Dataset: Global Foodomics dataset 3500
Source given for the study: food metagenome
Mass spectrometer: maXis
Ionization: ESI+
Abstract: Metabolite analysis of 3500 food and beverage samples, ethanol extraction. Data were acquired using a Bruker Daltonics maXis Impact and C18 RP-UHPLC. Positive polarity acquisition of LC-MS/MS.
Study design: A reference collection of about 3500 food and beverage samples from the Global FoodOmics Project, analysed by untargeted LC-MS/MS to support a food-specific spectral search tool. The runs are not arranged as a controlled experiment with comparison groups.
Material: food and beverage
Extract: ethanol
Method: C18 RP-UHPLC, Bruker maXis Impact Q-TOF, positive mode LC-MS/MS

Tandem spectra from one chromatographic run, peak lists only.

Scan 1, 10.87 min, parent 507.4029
moz = { 506.564,507.336,507.403 };
h = { 11,14,100 };

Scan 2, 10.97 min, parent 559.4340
moz = { 264.274,282.279,300.288,538.524,539.517,559.434 };
h = { 4,7,5,5,4,100 };

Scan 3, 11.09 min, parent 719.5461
moz = { 148.999,167.009,263.238,335.224,337.233,383.317,519.365,521.382,573.491,574.498,575.430,575.502,595.468,597.492,599.502,717.456,717.525,719.541 };
h = { 28,7,5,5,17,5,10,5,17,4,9,17,20,14,10,8,19,100 };

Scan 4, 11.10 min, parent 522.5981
moz = { 520.579,522.596 };
h = { 13,100 };

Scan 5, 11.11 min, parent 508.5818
moz = { 506.567,508.582 };
h = { 8,100 };

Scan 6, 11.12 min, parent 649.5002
moz = { 127.110,237.147,265.184,267.194,321.242,339.292,383.310,411.350,449.322,495.264,503.371,504.374,505.389,531.409,646.473,647.378,647.487,649.502 };
h = { 3,5,3,7,6,3,3,5,9,3,7,3,6,3,4,6,91,100 };

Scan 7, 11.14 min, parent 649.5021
moz = { 237.148,239.163,265.179,383.316,411.349,412.357,421.297,433.326,447.305,449.327,450.326,477.357,478.359,503.370,505.389,646.473,647.486,649.501 };
h = { 3,3,5,3,5,2,2,4,3,5,2,3,3,3,4,2,45,100 };

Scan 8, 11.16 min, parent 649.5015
moz = { 237.146,239.162,265.176,383.310,399.310,411.347,412.353,421.294,422.295,433.329,447.303,449.324,477.358,503.375,505.377,506.393,647.487,649.501 };
h = { 3,4,4,2,2,7,3,4,2,3,2,3,3,3,4,2,36,100 };

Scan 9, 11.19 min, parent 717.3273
moz = { 127.112,183.176,195.087,327.254,349.236,383.316,384.319,405.297,549.412,550.418,551.415,573.483,575.508 };
h = { 3,3,28,4,4,18,5,10,100,39,5,4,5 };

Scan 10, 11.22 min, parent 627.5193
moz = { 109.098,135.117,153.128,183.175,227.163,257.211,258.218,381.305,409.333,410.335,411.343,427.341,428.344,439.379,440.385,441.386,530.375,624.037 };
h = { 6,11,10,23,14,32,8,7,100,29,29,22,6,70,22,7,5,11 };

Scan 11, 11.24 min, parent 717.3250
moz = { 90.054,195.088,327.253,349.237,355.289,356.289,377.269,383.314,409.332,411.347,433.333,549.327,549.414,550.415,551.419,573.491,649.501,650.502 };
h = { 2,3,5,4,4,2,2,3,3,5,5,3,100,34,4,2,12,5 };

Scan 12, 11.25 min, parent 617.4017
moz = { 315.059,333.069,334.072,335.066,383.313,393.969,411.351,475.994,477.990,521.225,522.227,523.225,524.230,540.007,549.410,550.418,558.015,577.284 };
h = { 10,94,11,27,12,6,5,5,10,100,23,32,7,19,35,16,7,7 };

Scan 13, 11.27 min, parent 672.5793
moz = { 99.080,263.230,319.221,321.237,355.287,356.293,435.348,439.387,475.337,501.354,531.409,535.435,536.426,549.425,559.434,573.485,575.515,669.425 };
h = { 23,25,37,57,100,32,37,31,42,25,23,77,25,28,55,46,24,32 };

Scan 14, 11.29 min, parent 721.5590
moz = { 148.997,284.131,339.254,340.251,521.374,522.389,549.413,550.422,575.497,577.444,578.459,595.465,596.461,597.487,598.493,718.530,719.543,721.560 };
h = { 9,5,13,3,5,2,2,3,4,3,2,3,2,6,3,4,8,100 };

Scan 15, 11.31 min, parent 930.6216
moz = { 87.047,117.091,157.123,200.125,203.127,417.249,475.288,591.370,649.410,679.462,707.453,765.503,823.525,881.573,928.152,928.634,930.615 };
h = { 3,3,6,3,3,6,4,7,3,3,3,8,4,3,4,5,100 };

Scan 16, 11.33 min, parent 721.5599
moz = { 148.995,183.175,339.251,340.252,383.320,521.381,522.388,575.499,577.442,578.444,579.433,597.478,598.486,599.495,650.505,718.532,719.540,721.559 };
h = { 2,2,11,2,3,4,2,1,8,4,1,3,1,1,1,1,3,100 };

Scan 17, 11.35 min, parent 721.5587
moz = { 183.174,339.251,340.257,383.316,384.318,405.301,521.384,522.386,555.467,577.445,578.449,597.483,718.538,719.539,721.559 };
h = { 1,12,2,3,1,1,5,2,1,8,4,1,1,1,100 };

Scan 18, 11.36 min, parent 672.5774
moz = { 319.226,320.220,355.285,557.412,670.461 };
h = { 100,33,74,49,64 };

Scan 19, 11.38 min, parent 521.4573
moz = { 83.087,97.101,183.176,242.282,270.312,506.527,519.571,521.462 };
h = { 24,26,38,25,30,60,30,100 };

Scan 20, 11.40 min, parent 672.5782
moz = { 319.223,355.282,467.409,473.329,529.378,535.434,536.432,557.410,669.448,670.960 };
h = { 57,22,26,26,24,100,31,61,25,23 };

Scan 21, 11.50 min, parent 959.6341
moz = { 87.042,157.123,200.119,417.249,533.327,649.417,765.492,881.577,882.590,901.710,939.624,957.148,957.661,959.640 };
h = { 4,5,6,8,5,4,6,5,4,4,6,5,6,100 };

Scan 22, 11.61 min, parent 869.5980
moz = { 639.502,640.500,641.507,689.526,690.533,707.547,708.548,709.535,869.594 };
h = { 6,3,3,12,8,16,7,2,100 };

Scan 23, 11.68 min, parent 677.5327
moz = { 237.148,439.374,475.337,477.362,675.524,677.534 };
h = { 6,8,5,13,45,100 };

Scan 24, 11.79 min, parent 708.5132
moz = { 439.205,440.208,495.268,496.270,497.278,551.329,552.333,553.334,577.441,607.393,608.397,609.397,649.503,650.498,663.455,664.458,665.460,708.516 };
h = { 10,3,65,18,3,90,41,7,3,100,45,9,7,2,90,42,8,3 };

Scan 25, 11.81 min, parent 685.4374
moz = { 609.398,685.437 };
h = { 1,100 };

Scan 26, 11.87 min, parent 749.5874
moz = { 148.997,339.253,411.352,412.346,521.378,549.403,551.324,577.444,578.449,605.479,621.485,623.485,678.537,746.526,747.493,747.560,749.589 };
h = { 3,9,3,1,2,2,1,5,3,2,1,1,3,2,3,3,100 };

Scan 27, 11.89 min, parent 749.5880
moz = { 148.999,155.143,339.252,340.255,411.346,412.348,549.415,550.422,551.417,555.468,577.444,578.449,579.450,605.469,678.538,679.535,747.490,749.590 };
h = { 1,1,12,1,3,1,5,2,1,1,8,4,1,1,3,1,1,100 };

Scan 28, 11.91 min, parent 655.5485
moz = { 90.979,135.119,183.176,211.205,257.214,285.248,409.335,410.331,425.331,437.363,438.360,467.409,468.413,589.481,590.486,591.481,653.543 };
h = { 4,6,6,4,3,7,19,5,4,13,3,41,18,100,25,3,4 };

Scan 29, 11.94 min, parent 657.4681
moz = { 90.977,257.211,273.181,405.333,589.480,590.485,591.486,654.917,655.432,655.487 };
h = { 4,2,3,6,100,47,7,2,2,2 };

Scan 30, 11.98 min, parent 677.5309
moz = { 181.082,183.099,237.146,265.179,293.209,399.311,421.293,422.297,449.327,475.340,477.355,495.442,496.446,503.370,517.422,531.404,675.517,677.532 };
h = { 2,3,2,4,3,2,8,2,3,3,4,6,2,2,5,2,55,100 };

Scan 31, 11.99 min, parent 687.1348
moz = { 409.263,423.260,447.291,467.304,467.808,503.325,505.333,563.460,612.410,615.493,616.498,617.496,621.407,685.344,685.434,687.134 };
h = { 3,4,3,3,2,3,3,3,3,16,22,8,3,3,27,100 };

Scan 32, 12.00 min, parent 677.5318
moz = { 183.099,183.174,265.178,293.209,383.316,399.309,411.348,421.294,449.325,475.341,477.356,495.444,496.444,503.373,517.423,531.402,675.518,677.532 };
h = { 3,2,8,10,3,3,3,9,3,5,5,6,3,3,4,4,82,100 };

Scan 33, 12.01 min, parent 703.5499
moz = { 183.099,319.224,381.303,399.311,421.294,422.305,466.399,481.388,503.376,504.377,521.458,522.461,543.436,544.449,557.420,564.462,701.535,703.550 };
h = { 4,2,2,4,10,4,1,2,4,2,6,3,4,2,2,3,20,100 };

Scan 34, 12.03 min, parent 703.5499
moz = { 109.102,183.098,183.175,257.211,399.312,400.316,421.292,422.296,481.384,503.371,504.374,521.452,522.457,523.462,543.437,544.441,701.531,703.548 };
h = { 2,4,2,2,5,3,11,3,1,7,2,5,3,1,3,2,12,100 };

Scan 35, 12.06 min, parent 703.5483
moz = { 237.146,399.309,421.296,503.368,504.379,521.456,543.442,641.514,701.529,703.549 };
h = { 3,6,9,9,4,3,4,10,35,100 };

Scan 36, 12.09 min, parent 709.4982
moz = { 148.997,551.337,583.469,641.511,642.516,643.517,686.805,687.129,687.450,690.812,705.789,706.132,706.477,706.563,706.806,707.548 };
h = { 4,4,7,100,48,12,18,8,4,5,14,23,18,14,5,6 };

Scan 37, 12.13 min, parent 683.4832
moz = { 313.275,342.216,380.242,438.279,447.281,615.392,615.496,616.499,617.502 };
h = { 3,2,3,3,3,2,100,35,10 };

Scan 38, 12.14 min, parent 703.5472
moz = { 127.113,319.226,321.241,322.244,383.317,384.322,423.264,481.385,503.370,504.373,505.385,559.437,560.437,561.444,641.515,642.521,701.537,703.549 };
h = { 2,1,20,4,8,2,2,2,8,3,2,9,5,2,4,2,7,100 };

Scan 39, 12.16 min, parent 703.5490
moz = { 127.112,183.175,321.239,322.243,383.317,384.318,405.299,465.393,503.371,504.377,505.385,521.460,559.432,560.435,561.449,641.513,701.529,703.548 };
h = { 3,4,19,4,11,4,3,3,9,4,3,3,8,3,3,5,7,100 };

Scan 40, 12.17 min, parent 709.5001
moz = { 90.976,383.313,405.299,506.399,561.456,562.449,641.510,642.516,643.517,705.466,705.567,705.800,706.136,706.470,706.568,706.811,707.152,707.566 };
h = { 4,4,3,3,4,7,100,46,12,3,14,33,33,38,91,13,3,25 };

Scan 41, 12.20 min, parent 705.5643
moz = { 265.179,321.241,323.257,383.318,384.322,405.299,503.375,505.389,506.390,539.471,559.430,560.438,561.447,562.454,641.512,702.536,703.548,705.564 };
h = { 2,10,9,9,3,4,5,8,3,3,7,2,10,3,5,6,90,100 };

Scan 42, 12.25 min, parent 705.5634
moz = { 127.111,183.178,321.241,323.255,383.313,405.298,439.379,477.351,503.376,505.386,506.383,561.446,562.454,641.514,702.537,703.444,703.549,705.563 };
h = { 2,3,7,4,5,4,2,3,4,7,4,4,2,3,6,2,43,100 };

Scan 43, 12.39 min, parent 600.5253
moz = { 183.175,211.210,355.284,356.285,377.267,383.318,384.322,405.294,439.380,467.410,489.394 };
h = { 23,11,44,16,16,100,17,9,15,61,19 };

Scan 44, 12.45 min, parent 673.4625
moz = { 85.102,95.086,183.176,257.211,267.194,299.222,355.288,377.268,383.317,405.299,411.347,412.359,439.384,467.409,605.477,606.479,607.493,670.426 };
h = { 3,5,6,7,4,4,7,8,12,5,13,4,7,8,100,31,7,4 };

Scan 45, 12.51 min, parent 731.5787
moz = { 211.133,319.224,411.347,427.345,449.324,450.324,521.453,522.466,529.383,531.401,532.404,543.445,544.442,557.418,558.424,727.968,729.565,731.581 };
h = { 4,3,3,3,9,2,4,1,1,5,2,4,1,1,1,2,14,100 };

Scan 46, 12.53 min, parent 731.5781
moz = { 135.114,183.178,211.131,319.228,411.348,427.339,449.326,450.326,509.424,521.452,522.461,529.384,531.406,532.405,543.440,729.488,729.568,731.580 };
h = { 1,1,4,5,1,3,9,2,2,5,2,1,7,3,3,1,19,100 };

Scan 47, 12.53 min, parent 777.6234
moz = { 167.006,339.250,340.254,439.379,521.383,577.435,605.471,606.478,633.510,653.528,706.577,775.606,777.622 };
h = { 1,6,2,2,2,1,2,2,3,1,1,2,100 };

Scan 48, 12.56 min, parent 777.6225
moz = { 339.251,340.258,439.379,521.382,577.452,578.451,606.485,633.510,775.603,777.624 };
h = { 9,2,2,4,2,2,2,3,1,100 };

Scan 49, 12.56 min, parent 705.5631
moz = { 209.115,210.117,211.131,447.309,449.328,450.327,475.340,477.355,478.357,495.441,496.446,503.369,505.384,506.398,517.422,703.439,703.550,705.564 };
h = { 11,2,4,6,9,2,3,4,2,7,4,4,3,2,4,2,81,100 };

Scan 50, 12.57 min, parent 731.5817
moz = { 209.113,294.207,319.226,447.306,521.463,529.395,592.496,593.507,706.146,728.469,729.413,729.564,731.581 };
h = { 7,4,12,5,5,9,12,8,5,5,5,100,70 };

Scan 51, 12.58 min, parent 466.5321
moz = { 214.217,228.231,242.251,242.283,270.281,466.534 };
h = { 2,2,6,2,2,100 };

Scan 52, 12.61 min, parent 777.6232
moz = { 183.176,257.212,339.252,340.254,439.382,461.369,555.462,577.446,578.450,579.458,605.476,706.570,775.614,777.622 };
h = { 1,1,13,2,3,1,1,12,4,1,1,1,1,100 };

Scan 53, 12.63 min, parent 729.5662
moz = { 209.112,211.132,257.213,409.335,447.308,449.327,450.324,491.412,521.458,522.461,529.383,531.410,543.445,725.835,726.163,726.503,727.973,729.566 };
h = { 13,7,4,7,11,10,4,6,25,8,4,8,6,16,15,8,4,100 };

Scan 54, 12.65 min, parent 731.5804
moz = { 209.117,211.128,319.227,449.322,521.457,531.398,532.404,543.441,728.461,729.569,731.583 };
h = { 5,4,8,10,8,4,4,7,4,36,100 };

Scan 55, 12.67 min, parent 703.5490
moz = { 181.087,183.173,237.147,265.180,266.180,293.208,294.212,311.226,321.243,411.355,419.285,439.377,461.358,481.393,503.371,504.371,531.397,703.548 };
h = { 2,2,2,11,1,7,2,1,1,2,1,4,2,2,9,3,3,100 };

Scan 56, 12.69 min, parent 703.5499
moz = { 183.171,197.191,265.178,266.181,293.209,294.208,311.224,321.244,411.345,439.378,440.385,461.360,481.392,503.374,504.376,523.471,531.401,703.549 };
h = { 2,2,16,2,8,1,2,1,3,5,1,3,4,13,4,2,3,100 };

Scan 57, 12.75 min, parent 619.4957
moz = { 183.168,383.316,384.328,397.333,453.396,476.000,477.991,540.005,617.517,619.493 };
h = { 6,9,6,11,9,8,7,18,16,100 };

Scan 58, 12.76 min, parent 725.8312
moz = { 148.998,339.290,380.250,409.269,465.394,525.848,591.500,592.506,597.484,723.496,725.831 };
h = { 8,6,6,6,6,5,12,5,8,12,100 };

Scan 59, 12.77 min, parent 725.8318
moz = { 148.998,265.179,409.341,449.320,463.372,549.484,591.496,685.443,723.502,725.829 };
h = { 12,6,4,5,6,10,11,5,10,100 };

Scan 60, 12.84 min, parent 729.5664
moz = { 183.177,209.114,210.115,321.241,447.308,448.311,521.456,531.405,559.444,643.528,725.835,726.164,726.507,726.834,727.469,727.975,729.565 };
h = { 3,19,4,6,9,6,4,4,5,4,20,26,11,4,6,9,100 };
